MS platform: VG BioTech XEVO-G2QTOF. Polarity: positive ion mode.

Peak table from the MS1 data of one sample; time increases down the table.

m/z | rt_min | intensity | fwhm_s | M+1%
417.213 | 3.25 | 2.2e2 | 4 | -
515.114 | 3.25 | 1.6e2 | 6 | -
705.160 | 3.25 | 1.3e2 | 7 | -
295.107 | 3.27 | 3.4e2 | 4 | -
709.213 | 3.27 | 2.5e2 | 4 | -
186.956 | 3.27 | 2.4e2 | 8 | -
449.218 | 3.27 | 2.3e2 | 2 | -
97.028 | 3.27 | 2.1e2 | 4 | -
127.039 | 3.27 | 2.0e2 | 9 | -
145.054 | 3.27 | 1.9e2 | 7 | -
153.126 | 3.27 | 1.4e2 | 17 | -
167.108 | 3.27 | 1.3e2 | 19 | -
295.102 | 3.28 | 5.2e2 | 6 | -
241.069 | 3.28 | 1.3e2 | 5 | -
163.061 | 3.28 | 1.5e2 | 4 | -
199.987 | 3.28 | 1.5e2 | 7 | -
209.158 | 3.28 | 1.4e2 | 5 | -
186.952 | 3.31 | 2.6e2 | 3 | -
147.119 | 3.31 | 1.4e2 | 3 | -
220.062 | 3.32 | 3.6e2 | 1 | -
170.083 | 3.32 | 1.4e2 | 4 | -
130.009 | 3.32 | 2.0e2 | 2 | -
339.071 | 3.32 | 1.6e2 | 5 | -
182.079 | 3.33 | 4.3e2 | 4 | -
302.125 | 3.33 | 3.5e2 | 5 | -
402.172 | 3.33 | 2.9e2 | 3 | -
125.096 | 3.33 | 1.8e2 | 4 | -
173.016 | 3.33 | 1.4e2 | 4 | -
397.067 | 3.33 | 1.4e2 | 4 | -
392.080 | 3.33 | 2.8e2 | 2 | -
408.183 | 3.33 | 2.7e2 | 2 | -
608.281 | 3.33 | 2.4e2 | 4 | -
308.093 | 3.33 | 2.3e2 | 5 | -
182.088 | 3.33 | 1.7e2 | 4 | -
139.041 | 3.34 | 2.4e2 | 3 | -
129.054 | 3.34 | 2.1e2 | 6 | -
949.269 | 3.35 | 4.6e2 | 8 | 43
157.050 | 3.35 | 4.3e2 | 2 | -
410.030 | 3.35 | 2.9e2 | 3 | -
485.018 | 3.35 | 2.3e2 | 3 | -
